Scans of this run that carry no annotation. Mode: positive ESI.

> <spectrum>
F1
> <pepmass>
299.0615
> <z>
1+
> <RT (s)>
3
peak 73.0473 19
peak 91.0578 30
peak 93.0545 8
peak 130.1149 7
peak 221.1499 18
peak 227.0408 7
peak 268.9971 36
peak 283.0497 18
peak 285.0275 100
peak 299.0616 11
//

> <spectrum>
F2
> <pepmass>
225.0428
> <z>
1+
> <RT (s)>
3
peak 65.0525 3
peak 73.0471 4
peak 89.8784 3
peak 91.0576 6
peak 105.9891 3
peak 165.0427 3
peak 209.0312 9
peak 211.0099 10
peak 225.0414 100
//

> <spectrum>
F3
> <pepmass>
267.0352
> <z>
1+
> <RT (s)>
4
peak 73.0474 46
peak 91.0578 100
peak 118.8400 7
peak 211.0289 8
peak 220.0293 8
peak 225.0407 8
peak 229.0014 22
peak 252.9837 11
peak 265.0196 12
peak 267.0317 8
//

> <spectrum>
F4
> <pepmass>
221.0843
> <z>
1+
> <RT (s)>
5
peak 73.0474 43
peak 75.0265 2
peak 83.0856 2
peak 91.0578 100
peak 93.0369 2
peak 107.0855 2
peak 114.0735 2
peak 121.0650 2
peak 193.1571 2
peak 221.0850 10
//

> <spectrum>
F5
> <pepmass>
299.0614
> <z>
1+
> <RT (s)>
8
peak 73.0473 13
peak 91.0578 28
peak 93.0541 6
peak 220.7863 6
peak 225.0434 6
peak 227.0400 11
peak 268.9964 34
peak 283.0498 17
peak 285.0278 100
peak 299.0604 19
//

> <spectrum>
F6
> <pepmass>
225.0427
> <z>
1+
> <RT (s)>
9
peak 52.0030 2
peak 91.0577 5
peak 93.0545 3
peak 209.0312 7
peak 211.0093 6
peak 225.0423 100
//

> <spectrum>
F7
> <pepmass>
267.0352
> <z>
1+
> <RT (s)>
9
peak 51.9921 7
peak 73.0472 46
peak 91.0579 100
peak 218.2622 8
peak 225.2604 9
peak 229.0007 24
peak 252.9820 25
peak 264.7759 9
peak 265.0199 11
peak 267.0327 9
//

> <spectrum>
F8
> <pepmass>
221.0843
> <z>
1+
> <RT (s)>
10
peak 57.0704 1
peak 73.0473 40
peak 75.0268 2
peak 91.0578 100
peak 93.0369 3
peak 111.0805 2
peak 114.0737 2
peak 121.0650 2
peak 193.1586 2
peak 221.0849 9
//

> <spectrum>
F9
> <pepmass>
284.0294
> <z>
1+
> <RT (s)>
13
peak 57.9888 35
peak 60.0103 38
peak 91.0577 40
peak 126.0853 34
peak 194.0367 40
peak 269.9776 100
//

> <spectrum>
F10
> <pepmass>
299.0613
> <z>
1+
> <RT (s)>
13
peak 91.0578 40
peak 194.8985 19
peak 220.7910 36
peak 220.8123 18
peak 236.0923 15
peak 268.9963 40
peak 285.0281 100
peak 299.0627 98
//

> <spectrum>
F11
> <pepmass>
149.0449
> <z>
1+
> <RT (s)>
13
peak 73.0472 40
peak 75.0266 19
peak 91.0579 100
peak 93.0371 41
peak 107.9063 17
peak 115.9702 37
peak 116.9658 15
peak 121.0287 16
peak 138.9859 13
peak 149.0448 56
//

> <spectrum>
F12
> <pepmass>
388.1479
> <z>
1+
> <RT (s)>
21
peak 109.0562 3
peak 136.0618 100
peak 207.9905 14
peak 252.1078 5
peak 262.0019 11
peak 262.9338 3
peak 271.9642 5
peak 276.0175 7
peak 306.0270 9
peak 324.0394 9
//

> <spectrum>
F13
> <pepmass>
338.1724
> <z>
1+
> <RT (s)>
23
peak 58.0658 57
peak 82.9897 4
peak 83.0494 3
peak 98.0968 100
peak 99.0802 2
peak 156.1381 12
peak 183.0417 35
peak 225.0525 8
peak 281.1146 8
peak 338.1735 22
//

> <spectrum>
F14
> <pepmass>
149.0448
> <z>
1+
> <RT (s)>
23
peak 73.0472 34
peak 75.0267 23
peak 91.0578 100
peak 93.0368 44
peak 97.0076 26
peak 111.0232 17
peak 121.0281 44
peak 125.0021 24
peak 131.0499 16
peak 149.0443 46
//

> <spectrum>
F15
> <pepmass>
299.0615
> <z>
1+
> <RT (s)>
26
peak 73.0474 6
peak 120.0815 5
peak 220.7968 8
peak 267.9005 5
peak 281.0503 6
peak 283.0309 16
peak 285.0289 19
peak 293.7475 5
peak 295.2158 6
peak 299.0619 100
//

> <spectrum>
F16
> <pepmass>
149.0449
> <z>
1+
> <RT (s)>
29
peak 73.0472 56
peak 75.0266 27
peak 77.9451 14
peak 77.9715 15
peak 91.0579 100
peak 93.0367 48
peak 121.0281 51
peak 121.0389 19
peak 149.0448 64
//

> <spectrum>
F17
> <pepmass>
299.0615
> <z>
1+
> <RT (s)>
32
peak 61.0112 6
peak 73.0474 8
peak 91.0574 6
peak 136.0618 36
peak 137.0666 24
peak 268.9972 7
peak 283.0295 22
peak 285.0275 11
peak 299.0619 100
//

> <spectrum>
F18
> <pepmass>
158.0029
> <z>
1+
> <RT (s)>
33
peak 58.0657 2
peak 72.0815 6
peak 78.9976 10
peak 95.0494 2
peak 97.0079 35
peak 106.9921 23
peak 113.0602 5
peak 125.0026 100
peak 128.0706 3
peak 148.0190 2
//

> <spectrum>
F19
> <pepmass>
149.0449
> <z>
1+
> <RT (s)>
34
peak 51.9941 13
peak 55.0451 13
peak 65.0392 15
peak 73.0472 53
peak 75.0265 37
peak 91.0578 100
peak 93.0368 42
peak 121.0286 28
peak 140.8759 12
peak 149.0448 68
//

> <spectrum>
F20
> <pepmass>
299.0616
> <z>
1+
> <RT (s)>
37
peak 91.0578 6
peak 136.0615 25
peak 137.0647 20
peak 220.7978 8
peak 245.1489 6
peak 268.9947 6
peak 281.0510 9
peak 283.0271 21
peak 285.0279 19
peak 299.0612 100
//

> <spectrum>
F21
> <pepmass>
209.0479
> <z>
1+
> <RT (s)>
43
peak 84.9021 15
peak 87.0535 14
peak 123.0235 72
peak 133.0076 16
peak 135.0231 100
peak 153.0336 54
peak 161.0382 17
peak 173.0385 39
peak 185.9271 21
peak 203.9378 73
//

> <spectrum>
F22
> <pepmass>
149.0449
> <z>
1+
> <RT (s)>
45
peak 65.0395 11
peak 73.0473 37
peak 75.0266 24
peak 91.0578 100
peak 93.0373 51
peak 110.8695 9
peak 121.0285 19
peak 149.0446 61
//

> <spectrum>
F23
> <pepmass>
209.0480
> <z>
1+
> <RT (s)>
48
peak 58.9669 14
peak 123.0232 50
peak 135.0232 100
peak 153.0335 49
peak 161.0382 16
peak 173.0380 34
peak 185.9269 17
peak 203.9390 67
peak 207.0314 16
//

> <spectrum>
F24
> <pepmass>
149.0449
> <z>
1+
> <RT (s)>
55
peak 73.0473 41
peak 75.0267 31
peak 91.0578 100
peak 93.0368 46
peak 115.9701 29
peak 121.0285 27
peak 149.0450 65
//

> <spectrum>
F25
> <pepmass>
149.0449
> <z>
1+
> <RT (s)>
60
peak 73.0472 41
peak 75.0266 38
peak 91.0580 100
peak 93.0368 43
peak 115.9704 12
peak 121.0280 31
peak 149.0451 58
//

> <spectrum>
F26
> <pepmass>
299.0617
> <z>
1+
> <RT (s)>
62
peak 88.1130 5
peak 91.0577 6
peak 133.1626 4
peak 220.7800 10
peak 220.8047 10
peak 268.9951 7
peak 283.0280 24
peak 285.0264 19
peak 299.0609 100
//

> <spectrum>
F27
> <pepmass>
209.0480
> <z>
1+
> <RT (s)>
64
peak 90.0544 14
peak 123.0232 69
peak 135.0236 100
peak 153.0338 46
peak 161.0393 19
peak 173.0388 40
peak 185.9282 17
peak 203.9387 87
//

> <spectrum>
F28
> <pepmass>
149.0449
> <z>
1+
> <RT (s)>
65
peak 62.9897 11
peak 73.0471 41
peak 75.0266 31
peak 91.0580 100
peak 93.0372 50
peak 121.0285 30
peak 131.0323 11
peak 138.0166 12
peak 149.0450 57
//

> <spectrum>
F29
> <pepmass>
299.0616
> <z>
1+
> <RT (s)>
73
peak 73.0473 5
peak 95.0573 4
peak 184.1757 4
peak 220.7860 13
peak 220.8118 4
peak 268.9962 9
peak 281.0509 6
peak 283.0304 17
peak 285.0294 22
peak 299.0612 100
//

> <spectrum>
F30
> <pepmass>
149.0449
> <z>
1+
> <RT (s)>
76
peak 65.0390 13
peak 73.0473 45
peak 75.0266 26
peak 91.0578 100
peak 93.0371 51
peak 115.9699 22
peak 121.0286 49
peak 121.0381 10
peak 149.0444 92
//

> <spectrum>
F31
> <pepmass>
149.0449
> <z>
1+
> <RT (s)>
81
peak 73.0473 28
peak 75.0268 18
peak 91.0579 59
peak 93.0371 24
peak 115.9698 8
peak 116.9664 7
peak 121.0285 18
peak 149.0448 100
//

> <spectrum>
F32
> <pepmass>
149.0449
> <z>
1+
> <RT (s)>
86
peak 73.0472 27
peak 75.0266 21
peak 91.0579 81
peak 91.1279 9
peak 93.0373 51
peak 115.9703 23
peak 121.0286 30
peak 149.0444 100
//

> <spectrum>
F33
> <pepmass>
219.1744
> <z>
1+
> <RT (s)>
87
peak 120.0811 52
peak 146.0960 9
peak 160.0750 11
peak 191.1182 5
peak 194.9425 6
peak 202.0839 4
peak 203.1426 24
peak 219.1745 100
//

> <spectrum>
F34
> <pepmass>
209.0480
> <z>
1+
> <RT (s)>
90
peak 123.0235 50
peak 129.1027 12
peak 133.0079 13
peak 135.0233 100
peak 146.1033 12
peak 153.0339 38
peak 161.0377 22
peak 173.0383 31
peak 185.9282 15
peak 203.9390 84
//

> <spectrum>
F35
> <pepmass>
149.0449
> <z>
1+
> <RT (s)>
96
peak 65.9425 10
peak 73.0473 50
peak 75.0264 23
peak 91.0581 100
peak 93.0367 40
peak 115.9702 21
peak 121.0286 24
peak 149.0451 72
//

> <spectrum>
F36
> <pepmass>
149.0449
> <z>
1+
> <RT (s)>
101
peak 73.0473 43
peak 75.0265 21
peak 75.9150 10
peak 91.0579 100
peak 93.0368 44
peak 115.9705 22
peak 121.0289 19
peak 121.0643 14
peak 133.0141 13
peak 149.0446 53
//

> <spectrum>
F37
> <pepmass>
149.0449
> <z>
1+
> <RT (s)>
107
peak 68.0629 8
peak 73.0471 43
peak 75.0264 23
peak 91.0579 100
peak 93.0366 41
peak 115.9701 18
peak 121.0283 35
peak 121.0386 8
peak 149.0449 47
//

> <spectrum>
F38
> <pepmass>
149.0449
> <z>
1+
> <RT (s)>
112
peak 73.0473 56
peak 75.0267 34
peak 91.0579 100
peak 93.0371 67
peak 115.9702 24
peak 121.0287 33
peak 149.0447 83
//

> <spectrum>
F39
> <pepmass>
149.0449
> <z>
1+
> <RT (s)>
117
peak 65.0394 19
peak 73.0473 52
peak 75.0268 26
peak 75.9940 14
peak 91.0580 100
peak 93.0369 66
peak 115.9695 16
peak 121.0284 34
peak 149.0450 85
//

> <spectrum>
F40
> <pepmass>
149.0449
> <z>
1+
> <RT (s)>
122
peak 65.0395 9
peak 73.0474 46
peak 75.0267 32
peak 91.0578 100
peak 93.0370 62
peak 115.9700 10
peak 121.0287 16
peak 149.0448 59
//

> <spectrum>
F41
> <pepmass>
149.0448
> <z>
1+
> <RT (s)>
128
peak 65.0390 21
peak 73.0474 28
peak 75.0268 39
peak 82.9853 11
peak 91.0579 100
peak 93.0368 42
peak 108.9658 11
peak 121.0286 35
peak 126.9424 11
peak 149.0447 58
//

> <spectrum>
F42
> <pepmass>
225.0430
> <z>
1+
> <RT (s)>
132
peak 117.0703 4
peak 132.9557 4
peak 139.1069 6
peak 153.0012 4
peak 168.9624 4
peak 173.2063 5
peak 176.0206 4
peak 218.1445 8
peak 218.1703 24
peak 225.0426 100
//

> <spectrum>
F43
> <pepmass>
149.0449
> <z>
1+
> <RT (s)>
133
peak 73.0472 34
peak 75.0265 27
peak 91.0580 100
peak 93.0373 54
peak 115.9700 23
peak 121.0285 33
peak 149.0444 66
//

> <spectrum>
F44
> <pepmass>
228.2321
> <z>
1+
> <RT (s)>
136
peak 81.0195 4
peak 142.9812 5
peak 154.9818 12
peak 198.0123 5
peak 199.0084 13
peak 222.1276 8
peak 228.2324 100
//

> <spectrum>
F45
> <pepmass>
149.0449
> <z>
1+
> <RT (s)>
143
peak 65.0392 15
peak 73.0472 48
peak 75.0265 27
peak 91.0579 100
peak 93.0370 70
peak 101.9973 14
peak 115.9703 20
peak 121.0285 34
peak 144.9738 13
peak 149.0448 81
//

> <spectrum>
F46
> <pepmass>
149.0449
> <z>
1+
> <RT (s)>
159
peak 73.0473 39
peak 75.0269 27
peak 91.0579 100
peak 93.0372 57
peak 105.0338 25
peak 115.9703 22
peak 121.0284 40
peak 149.0449 64
//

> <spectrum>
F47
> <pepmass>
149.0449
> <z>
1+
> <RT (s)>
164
peak 65.0391 15
peak 73.0472 54
peak 75.0264 29
peak 91.0578 100
peak 93.0369 49
peak 121.0281 40
peak 140.8839 15
peak 141.1174 14
peak 149.0450 72
//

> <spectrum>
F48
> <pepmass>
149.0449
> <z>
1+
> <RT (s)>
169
peak 73.0472 44
peak 75.0265 39
peak 91.0579 100
peak 93.0374 70
peak 115.9700 19
peak 121.0283 50
peak 121.0389 20
peak 149.0447 84
//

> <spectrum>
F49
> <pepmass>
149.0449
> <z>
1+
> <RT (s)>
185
peak 73.0472 39
peak 75.0265 36
peak 84.8908 15
peak 91.0579 100
peak 93.0372 73
peak 121.0281 46
peak 149.0448 80
//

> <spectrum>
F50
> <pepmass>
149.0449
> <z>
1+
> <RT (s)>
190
peak 73.0474 49
peak 75.0269 24
peak 91.0577 100
peak 93.0367 50
peak 115.9697 17
peak 121.0284 43
peak 149.0454 76
//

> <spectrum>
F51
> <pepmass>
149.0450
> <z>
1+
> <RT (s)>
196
peak 73.0474 44
peak 75.0270 33
peak 91.0578 100
peak 93.0374 56
peak 115.9704 15
peak 121.0286 30
peak 149.0446 62
//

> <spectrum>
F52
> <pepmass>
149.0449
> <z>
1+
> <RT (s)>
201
peak 73.0473 62
peak 75.0266 36
peak 91.0579 100
peak 93.0368 63
peak 96.9943 17
peak 121.0286 36
peak 149.0448 84
//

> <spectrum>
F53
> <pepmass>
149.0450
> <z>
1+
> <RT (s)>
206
peak 64.0367 14
peak 73.0472 38
peak 75.0269 21
peak 91.0578 100
peak 93.0367 37
peak 121.0286 32
peak 149.0448 44
//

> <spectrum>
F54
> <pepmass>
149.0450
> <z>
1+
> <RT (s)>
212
peak 65.0393 15
peak 73.0475 45
peak 75.0266 31
peak 91.0581 100
peak 93.0368 47
peak 115.9701 18
peak 121.0286 49
peak 121.0380 14
peak 121.0657 17
peak 149.0447 76
//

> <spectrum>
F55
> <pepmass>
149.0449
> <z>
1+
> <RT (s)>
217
peak 65.0392 14
peak 73.0471 41
peak 75.0266 19
peak 91.0577 100
peak 93.0367 46
peak 121.0283 43
peak 121.0636 13
peak 126.1620 12
peak 129.9948 15
peak 149.0447 63
//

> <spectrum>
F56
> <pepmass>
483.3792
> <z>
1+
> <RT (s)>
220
peak 58.0658 30
peak 59.0496 4
peak 83.0494 4
peak 98.0967 100
peak 220.0179 8
peak 220.0424 8
peak 314.2716 4
peak 317.3317 4
peak 431.4617 3
peak 483.3773 13
//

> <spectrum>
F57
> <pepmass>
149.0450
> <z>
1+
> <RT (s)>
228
peak 56.9881 16
peak 65.0391 44
peak 73.0473 40
peak 75.0267 26
peak 77.8761 19
peak 91.0581 87
peak 93.0369 47
peak 121.0288 100
peak 121.0380 16
peak 149.0448 67
//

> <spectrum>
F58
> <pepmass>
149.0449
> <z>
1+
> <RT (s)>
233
peak 65.0393 12
peak 66.0273 13
peak 73.0475 41
peak 75.0268 33
peak 91.0580 100
peak 93.0370 43
peak 107.0861 14
peak 114.8696 12
peak 121.0285 40
peak 149.0451 51
//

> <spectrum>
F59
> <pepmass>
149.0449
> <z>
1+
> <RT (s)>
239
peak 73.0474 44
peak 75.0266 33
peak 91.0577 100
peak 93.0369 47
peak 121.0284 47
peak 149.0451 44
//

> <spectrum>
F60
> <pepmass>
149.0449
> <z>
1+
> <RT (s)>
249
peak 73.0471 52
peak 75.0265 46
peak 91.0576 100
peak 93.0368 54
peak 121.0282 42
peak 149.0450 78
//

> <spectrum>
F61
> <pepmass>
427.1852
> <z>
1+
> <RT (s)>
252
peak 57.0704 3
peak 63.0911 1
peak 159.0628 23
peak 218.7835 8
peak 221.0186 22
peak 253.0597 3
peak 303.3169 2
peak 309.1222 17
peak 371.1219 17
peak 427.1851 100
//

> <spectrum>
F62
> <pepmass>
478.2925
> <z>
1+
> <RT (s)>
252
peak 57.0706 11
peak 74.0970 100
peak 83.0494 2
peak 101.0601 2
peak 175.0157 14
peak 231.0778 15
peak 252.3082 1
peak 287.1392 4
peak 349.1411 2
peak 405.1999 3
//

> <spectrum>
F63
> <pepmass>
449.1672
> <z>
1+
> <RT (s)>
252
peak 51.9958 4
peak 99.8517 5
peak 124.9376 7
peak 219.2489 23
peak 243.0002 53
peak 249.0156 4
peak 303.3276 9
peak 449.1635 100
//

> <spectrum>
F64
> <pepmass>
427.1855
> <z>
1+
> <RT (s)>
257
peak 154.8602 6
peak 159.0630 17
peak 209.1163 5
peak 221.0191 22
peak 253.0588 8
peak 309.1224 21
peak 371.1230 17
peak 384.1784 6
peak 413.9509 6
peak 427.1848 100
//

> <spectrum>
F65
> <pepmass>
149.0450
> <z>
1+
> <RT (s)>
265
peak 65.0391 19
peak 73.0475 56
peak 75.0267 39
peak 91.0580 100
peak 93.0371 53
peak 121.0287 52
peak 149.0454 40
//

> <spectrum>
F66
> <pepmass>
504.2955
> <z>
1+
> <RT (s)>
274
peak 57.0705 11
peak 74.0970 100
peak 95.8692 2
peak 133.0650 18
peak 173.1517 2
peak 219.1520 9
peak 294.7081 2
peak 297.1305 4
peak 342.2901 2
peak 399.2767 2
//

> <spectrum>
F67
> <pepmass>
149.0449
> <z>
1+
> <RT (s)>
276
peak 73.0474 60
peak 75.0267 31
peak 91.0578 100
peak 93.0371 46
peak 107.0489 63
peak 121.0284 48
peak 131.0495 15
peak 149.0449 65
//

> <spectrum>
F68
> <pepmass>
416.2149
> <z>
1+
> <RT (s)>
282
peak 50.0678 6
peak 52.0616 6
peak 89.8802 6
peak 103.1130 6
peak 119.0857 100
peak 120.0889 55
peak 121.1583 5
peak 156.0453 5
peak 266.2135 5
//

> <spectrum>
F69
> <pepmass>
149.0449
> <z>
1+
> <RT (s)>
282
peak 61.9159 14
peak 65.0390 17
peak 73.0473 37
peak 75.0268 22
peak 91.0578 100
peak 93.0369 45
peak 121.0286 62
peak 149.0450 66
//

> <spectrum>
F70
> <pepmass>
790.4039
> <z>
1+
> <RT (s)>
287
peak 57.0705 4
peak 71.0497 4
peak 83.0496 9
peak 101.0601 5
peak 175.0154 31
peak 227.0471 2
peak 231.0780 7
peak 275.0676 11
peak 331.1300 100
peak 387.1925 65
//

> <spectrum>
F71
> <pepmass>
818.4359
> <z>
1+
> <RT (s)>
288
peak 57.0704 3
peak 71.0496 4
peak 83.0496 9
peak 101.0598 3
peak 175.0153 27
peak 231.0778 8
peak 275.0679 11
peak 331.1300 100
peak 387.1923 68
peak 432.2484 2
//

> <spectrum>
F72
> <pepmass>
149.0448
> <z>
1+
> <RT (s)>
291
peak 73.0471 47
peak 75.0264 29
peak 91.0578 100
peak 93.0367 59
peak 93.0434 15
peak 121.0284 65
peak 149.0447 73
//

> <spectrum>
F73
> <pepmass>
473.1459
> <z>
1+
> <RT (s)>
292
peak 205.0235 8
peak 253.0603 1
peak 266.9794 4
peak 303.3095 1
peak 303.3458 1
peak 309.1237 2
peak 409.1745 31
peak 417.0831 16
peak 455.1362 1
peak 473.1460 100
//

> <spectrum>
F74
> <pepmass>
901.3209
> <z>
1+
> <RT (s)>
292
peak 83.0496 30
peak 117.0102 20
peak 165.0311 38
peak 175.0154 38
peak 275.0677 18
peak 331.1302 83
peak 339.0390 14
peak 377.0914 40
peak 395.1016 100
peak 451.1646 21
//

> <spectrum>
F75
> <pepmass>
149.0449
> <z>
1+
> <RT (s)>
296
peak 73.0472 47
peak 74.9226 16
peak 75.0265 41
peak 91.0582 100
peak 93.0368 46
peak 93.0700 17
peak 102.0633 14
peak 121.0282 53
peak 149.0447 50
//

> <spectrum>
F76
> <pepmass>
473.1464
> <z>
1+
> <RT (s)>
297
peak 191.8638 1
peak 205.0234 8
peak 219.2163 5
peak 266.9795 4
peak 303.3219 2
peak 309.1266 1
peak 409.1744 34
peak 417.0837 18
peak 417.1430 2
peak 473.1464 100
//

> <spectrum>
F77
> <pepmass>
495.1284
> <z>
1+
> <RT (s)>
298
peak 105.8884 6
peak 124.9378 11
peak 331.1048 16
peak 495.1284 100
//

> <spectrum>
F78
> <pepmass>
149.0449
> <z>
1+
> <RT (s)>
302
peak 73.0473 34
peak 75.0268 17
peak 81.0710 13
peak 91.0579 100
peak 93.0368 38
peak 121.0285 53
peak 149.0448 71
//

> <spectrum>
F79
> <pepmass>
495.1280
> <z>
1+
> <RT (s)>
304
peak 55.0130 4
peak 99.8952 2
peak 124.9377 11
peak 126.9531 5
peak 196.9949 4
peak 331.1052 11
peak 401.1461 7
peak 411.7185 2
peak 431.1593 4
peak 495.1281 100
//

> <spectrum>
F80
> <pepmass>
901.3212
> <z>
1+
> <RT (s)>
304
peak 83.0496 20
peak 117.0102 20
peak 165.0310 24
peak 175.0155 30
peak 331.1302 100
peak 377.0911 28
peak 387.1927 37
peak 395.1017 52
peak 433.1536 36
peak 451.1641 86
//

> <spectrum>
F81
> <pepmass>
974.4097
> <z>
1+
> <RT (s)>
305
peak 74.0970 99
peak 175.0155 9
peak 275.0648 8
peak 303.3322 15
peak 331.1312 42
peak 377.0902 18
peak 387.1931 10
peak 395.1027 28
peak 433.1521 18
peak 451.1637 100
//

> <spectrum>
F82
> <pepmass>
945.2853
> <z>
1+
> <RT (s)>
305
peak 124.9374 5
peak 156.8278 2
peak 219.1396 10
peak 303.3336 3
peak 331.1050 5
peak 409.1752 23
peak 473.1472 40
peak 495.1280 100
peak 645.1773 2
peak 826.9614 2
//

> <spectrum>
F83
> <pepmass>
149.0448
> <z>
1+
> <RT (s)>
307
peak 73.0472 37
peak 75.0269 10
peak 91.0578 45
peak 93.0367 29
peak 105.0337 100
peak 121.0284 28
peak 149.0449 36
//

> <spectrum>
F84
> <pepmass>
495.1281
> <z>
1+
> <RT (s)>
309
peak 55.0132 3
peak 124.9377 11
peak 126.9529 4
peak 180.2337 3
peak 220.9301 10
peak 272.8163 3
peak 331.1039 16
peak 401.1475 6
peak 459.1963 3
peak 495.1280 100
//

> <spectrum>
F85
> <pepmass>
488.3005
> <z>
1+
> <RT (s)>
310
peak 57.0704 13
peak 74.0970 100
peak 119.0859 29
peak 135.0804 6
//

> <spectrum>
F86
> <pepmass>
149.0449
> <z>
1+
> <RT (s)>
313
peak 61.9313 16
peak 73.0472 50
peak 75.0266 31
peak 91.0580 100
peak 93.0369 66
peak 105.0338 16
peak 107.0856 16
peak 121.0285 47
peak 149.0446 55
//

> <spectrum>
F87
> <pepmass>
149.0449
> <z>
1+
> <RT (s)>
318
peak 65.0391 21
peak 73.0472 35
peak 75.0267 29
peak 84.9598 13
peak 91.0577 100
peak 93.0370 37
peak 113.8408 15
peak 121.0285 39
peak 149.0446 54
//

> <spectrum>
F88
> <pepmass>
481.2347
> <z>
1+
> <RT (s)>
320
peak 55.0546 4
peak 57.0705 16
peak 83.0496 10
peak 251.0160 5
peak 251.0467 100
peak 303.3204 5
peak 307.1087 60
peak 308.1534 4
peak 321.2011 4
peak 340.2922 7
//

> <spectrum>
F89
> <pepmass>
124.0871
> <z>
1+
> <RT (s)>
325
peak 83.0609 10
peak 124.0869 100
//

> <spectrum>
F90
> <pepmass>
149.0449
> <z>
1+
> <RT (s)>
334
peak 58.0865 13
peak 65.0389 24
peak 73.0471 41
peak 75.0266 13
peak 91.0578 100
peak 93.0368 32
peak 121.0289 92
peak 121.0376 21
peak 149.0446 51
//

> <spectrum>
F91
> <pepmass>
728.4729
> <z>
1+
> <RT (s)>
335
peak 52.9162 2
peak 57.0706 12
peak 74.0970 100
peak 127.0211 2
peak 299.9702 2
peak 303.3109 4
peak 303.3423 3
peak 636.7043 3
peak 728.4729 11
//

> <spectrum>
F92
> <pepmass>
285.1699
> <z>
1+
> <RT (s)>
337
peak 137.0085 1
peak 153.0033 9
peak 155.0190 21
peak 171.0139 100
peak 194.0303 2
peak 219.0869 1
peak 221.1023 6
peak 237.0972 19
//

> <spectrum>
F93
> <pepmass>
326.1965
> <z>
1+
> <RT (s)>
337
peak 153.0035 8
peak 155.0190 23
peak 171.0139 100
peak 218.1601 11
peak 218.1862 8
peak 221.1015 14
peak 237.0973 35
peak 303.1800 23
peak 303.3128 5
peak 303.3472 4
//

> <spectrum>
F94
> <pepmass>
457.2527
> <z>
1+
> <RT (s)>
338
peak 81.0190 100
peak 94.0269 29
peak 108.0425 7
peak 150.0886 12
peak 164.1046 11
peak 178.1195 14
peak 192.1354 9
peak 221.1752 26
peak 236.1621 32
peak 285.1357 12
//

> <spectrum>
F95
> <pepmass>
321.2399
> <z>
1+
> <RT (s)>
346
peak 67.9204 4
peak 80.9161 4
peak 115.0390 13
peak 303.3419 12
peak 321.2399 100
//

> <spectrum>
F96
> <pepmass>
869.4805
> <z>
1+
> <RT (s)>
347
peak 111.0419 12
peak 127.0366 9
peak 155.0681 13
peak 171.0627 13
peak 199.0937 14
peak 243.1203 12
peak 331.1726 7
peak 419.2253 8
peak 435.2213 5
peak 869.4799 100
//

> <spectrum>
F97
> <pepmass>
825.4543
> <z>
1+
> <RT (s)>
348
peak 111.0419 15
peak 127.0368 13
peak 155.0678 11
peak 171.0626 12
peak 199.0939 17
peak 215.0895 7
peak 243.1207 6
peak 287.1461 10
peak 375.1982 8
peak 825.4543 100
//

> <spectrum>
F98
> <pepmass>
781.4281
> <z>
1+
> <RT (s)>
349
peak 83.0109 8
peak 111.0419 12
peak 127.0367 14
peak 155.0678 16
peak 171.0627 15
peak 199.0935 8
peak 243.1202 10
peak 331.1718 6
peak 347.1663 5
peak 781.4276 100
//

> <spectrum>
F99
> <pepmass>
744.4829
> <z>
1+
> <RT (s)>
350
peak 57.0706 10
peak 74.0969 100
peak 303.3197 2
peak 383.8203 2
peak 454.2324 2
peak 465.2340 4
//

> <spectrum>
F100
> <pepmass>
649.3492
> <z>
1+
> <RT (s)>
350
peak 83.0108 9
peak 98.0341 3
peak 111.0420 19
peak 127.0367 23
peak 156.0757 3
peak 171.0619 8
peak 199.0932 7
peak 215.0892 6
peak 413.1879 3
peak 649.3486 100
//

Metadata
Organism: Escherichia coli
MS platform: Q Exactive HF
Extract: ethyl acetate, resuspended in 50% methanol
Strain: BW25113
Genotype: wild type
Material: cell extract
Treatment: no protein control
Dataset: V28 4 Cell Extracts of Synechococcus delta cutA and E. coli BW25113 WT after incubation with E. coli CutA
